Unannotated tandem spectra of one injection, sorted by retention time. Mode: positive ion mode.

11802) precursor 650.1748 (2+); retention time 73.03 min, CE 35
high (above 50% of base peak): 524.141 | low (below 10%): 398.136

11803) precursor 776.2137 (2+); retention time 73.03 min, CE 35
high (above 50% of base peak): 759.020, 571.549 | mid (10-50%): 679.091, 595.397, 731.091, 235.755, 1029.513, 585.426, 576.432, 608.014, 1147.652, 641.887, 449.999 | low (below 10%): 1381.540, 250.232

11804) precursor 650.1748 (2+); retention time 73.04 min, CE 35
high (above 50% of base peak): 524.108 | mid (10-50%): 524.752

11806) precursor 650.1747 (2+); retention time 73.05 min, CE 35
high (above 50% of base peak): 524.067 | low (below 10%): 398.001

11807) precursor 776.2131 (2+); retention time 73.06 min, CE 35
high (above 50% of base peak): 506.834, 758.822, 731.525, 764.549, 524.492 | mid (10-50%): 544.953, 525.189, 741.303, 692.546, 577.026, 754.847, 730.500, 522.950, 547.699, 521.387, 680.550, 778.950, 757.821, 368.071, 714.399, 632.939 | low (below 10%): 703.873, 1384.603, 795.405, 655.978, 650.538

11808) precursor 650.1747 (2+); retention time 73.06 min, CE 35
high (above 50% of base peak): 524.512 | low (below 10%): 525.262

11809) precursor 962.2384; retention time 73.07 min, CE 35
high (above 50% of base peak): 781.790, 871.258 | mid (10-50%): 679.348, 814.657, 627.172, 475.158

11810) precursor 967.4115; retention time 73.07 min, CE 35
high (above 50% of base peak): 637.273, 444.700 | mid (10-50%): 419.848

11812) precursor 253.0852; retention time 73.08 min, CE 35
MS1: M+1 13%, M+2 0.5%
high (above 50% of base peak): 150.968 | mid (10-50%): 197.177, 105.031, 128.857 | low (below 10%): 183.195, 224.969, 185.175

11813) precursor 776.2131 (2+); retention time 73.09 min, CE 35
high (above 50% of base peak): 758.751, 525.167, 524.307 | mid (10-50%): 506.975, 672.576, 779.566, 789.485, 731.813, 902.725, 1029.980, 310.262, 478.815, 635.853, 567.240, 541.587, 947.765, 460.673, 651.245, 324.891, 311.551, 333.570, 570.232, 759.636 | low (below 10%): 741.143, 901.937, 740.494, 982.140, 691.377, 586.559, 1159.032

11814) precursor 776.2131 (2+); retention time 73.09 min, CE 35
high (above 50% of base peak): 758.666, 651.342, 524.828, 507.863, 525.695 | mid (10-50%): 506.832, 831.306, 542.184, 712.825, 719.609, 587.846, 565.177 | low (below 10%): 523.565, 812.948, 730.775, 759.984, 489.373, 677.286, 460.854, 462.097, 501.298, 740.998, 685.189

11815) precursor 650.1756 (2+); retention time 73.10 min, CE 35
high (above 50% of base peak): 524.740 | mid (10-50%): 524.126

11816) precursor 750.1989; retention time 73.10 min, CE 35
high (above 50% of base peak): 731.686, 497.238, 454.266, 642.976, 498.331 | mid (10-50%): 665.955, 740.360, 714.249, 691.338, 515.015, 742.668, 732.436, 624.031, 385.788 | low (below 10%): 335.961, 627.046

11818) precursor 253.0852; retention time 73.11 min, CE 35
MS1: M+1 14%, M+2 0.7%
high (above 50% of base peak): 151.022 | mid (10-50%): 238.118, 197.151, 129.075 | low (below 10%): 225.223, 235.057, 239.168, 167.025, 100.892

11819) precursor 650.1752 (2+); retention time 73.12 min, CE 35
high (above 50% of base peak): 524.791 | mid (10-50%): 524.117

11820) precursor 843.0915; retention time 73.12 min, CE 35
high (above 50% of base peak): 590.153 | mid (10-50%): 806.525, 591.608, 820.703, 758.792, 716.530, 798.028 | low (below 10%): 623.229, 479.171, 693.465, 589.246, 779.233, 822.919

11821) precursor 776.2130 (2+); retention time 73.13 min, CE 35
high (above 50% of base peak): 507.088, 759.823, 461.077, 648.928, 524.858, 425.275, 525.890, 609.181 | mid (10-50%): 562.623, 759.214, 478.738, 676.721, 597.190

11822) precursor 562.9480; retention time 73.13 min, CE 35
high (above 50% of base peak): 311.089, 435.967, 545.328, 437.211 | mid (10-50%): 555.685, 306.853, 559.343, 287.942, 430.108, 472.013, 526.399, 260.003, 310.277, 554.639, 477.181, 182.799, 520.889, 402.878, 409.485, 253.196, 323.091, 419.189, 463.272, 468.796 | low (below 10%): 503.543, 505.403, 509.041, 500.961, 308.751

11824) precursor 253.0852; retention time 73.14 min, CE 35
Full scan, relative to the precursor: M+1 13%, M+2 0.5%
high (above 50% of base peak): 150.918 | mid (10-50%): 238.049 | low (below 10%): 152.003, 128.866, 197.141, 179.063, 250.888, 185.203

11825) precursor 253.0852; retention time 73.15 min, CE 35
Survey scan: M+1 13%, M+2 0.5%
high (above 50% of base peak): 150.902 | mid (10-50%): 151.996, 238.043, 239.157 | low (below 10%): 225.180, 128.913, 185.211, 197.070, 167.115

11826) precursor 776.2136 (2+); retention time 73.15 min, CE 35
high (above 50% of base peak): 1533.285, 525.091, 508.145 | mid (10-50%): 463.148, 759.028, 525.948, 763.607, 814.973, 418.830, 712.922, 730.770, 842.253

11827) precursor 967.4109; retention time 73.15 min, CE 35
high (above 50% of base peak): 840.884, 797.824, 714.038 | mid (10-50%): 948.922, 917.035, 904.002, 699.210, 461.106, 543.226, 784.208, 695.788

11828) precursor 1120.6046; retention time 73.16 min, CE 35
high (above 50% of base peak): 990.110, 877.878, 886.506, 1011.605

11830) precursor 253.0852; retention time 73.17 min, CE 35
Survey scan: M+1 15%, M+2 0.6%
high (above 50% of base peak): 150.946 | mid (10-50%): 152.000, 239.257, 238.154, 225.220 | low (below 10%): 240.140, 186.117, 175.881, 184.905

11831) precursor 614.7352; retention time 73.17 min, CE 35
high (above 50% of base peak): 596.107 | mid (10-50%): 362.965, 568.138, 362.028, 597.117, 487.856, 361.229, 579.331, 568.959, 343.207, 550.545, 344.140, 556.181, 253.180, 224.224 | low (below 10%): 598.223, 315.929, 493.250, 359.706, 177.211, 344.849, 489.328, 565.335, 422.385, 587.461, 578.403, 510.716, 378.746, 531.603, 313.351, 515.405, 370.283, 512.896

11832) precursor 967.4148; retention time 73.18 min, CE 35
high (above 50% of base peak): 714.967 | mid (10-50%): 948.349, 957.836, 442.068, 901.871, 921.155, 461.165, 462.007, 504.913, 569.119, 700.066, 713.828, 871.373, 950.595 | low (below 10%): 382.036, 700.704

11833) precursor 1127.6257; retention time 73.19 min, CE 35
high (above 50% of base peak): 440.355, 838.446

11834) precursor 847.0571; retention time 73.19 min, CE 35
high (above 50% of base peak): 595.074 | mid (10-50%): 596.111, 594.015

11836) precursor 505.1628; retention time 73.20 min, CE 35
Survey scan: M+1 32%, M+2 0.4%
high (above 50% of base peak): 253.094

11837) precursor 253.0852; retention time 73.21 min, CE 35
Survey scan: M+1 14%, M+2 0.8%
high (above 50% of base peak): 150.956 | mid (10-50%): 238.086, 152.053, 239.253, 226.120, 128.931 | low (below 10%): 225.233, 197.061, 165.026, 197.991, 167.083, 193.924

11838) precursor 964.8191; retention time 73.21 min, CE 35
high (above 50% of base peak): 614.150, 846.134, 901.218 | mid (10-50%): 711.125, 392.796, 713.511, 712.707, 900.454

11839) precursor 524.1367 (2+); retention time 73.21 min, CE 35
high (above 50% of base peak): 398.338

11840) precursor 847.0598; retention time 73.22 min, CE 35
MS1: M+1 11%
high (above 50% of base peak): 595.049 | mid (10-50%): 596.097, 594.014

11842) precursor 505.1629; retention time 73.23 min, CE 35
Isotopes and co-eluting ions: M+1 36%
high (above 50% of base peak): 253.154

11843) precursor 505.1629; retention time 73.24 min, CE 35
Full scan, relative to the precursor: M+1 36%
high (above 50% of base peak): 253.142 | mid (10-50%): 254.090 | low (below 10%): 487.385, 488.582

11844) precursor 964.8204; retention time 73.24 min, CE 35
high (above 50% of base peak): 675.217, 712.101, 477.052 | mid (10-50%): 727.885, 662.290, 908.463, 804.674, 886.877, 909.999, 713.810 | low (below 10%): 888.105

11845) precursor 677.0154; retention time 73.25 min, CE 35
high (above 50% of base peak): 551.350 | mid (10-50%): 550.602, 424.481, 549.612 | low (below 10%): 659.245, 630.706, 545.305, 613.006, 631.320, 658.314

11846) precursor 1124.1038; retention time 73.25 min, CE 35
high (above 50% of base peak): 1095.258

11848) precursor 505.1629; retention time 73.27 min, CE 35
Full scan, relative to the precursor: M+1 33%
high (above 50% of base peak): 253.083

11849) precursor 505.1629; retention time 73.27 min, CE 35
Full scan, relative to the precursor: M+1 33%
high (above 50% of base peak): 253.102, 254.164 | mid (10-50%): 379.367 | low (below 10%): 488.377, 489.365, 417.279, 298.156

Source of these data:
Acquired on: LTQ-FT (Thermo Fisher Scientific)
This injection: blank injection
Project: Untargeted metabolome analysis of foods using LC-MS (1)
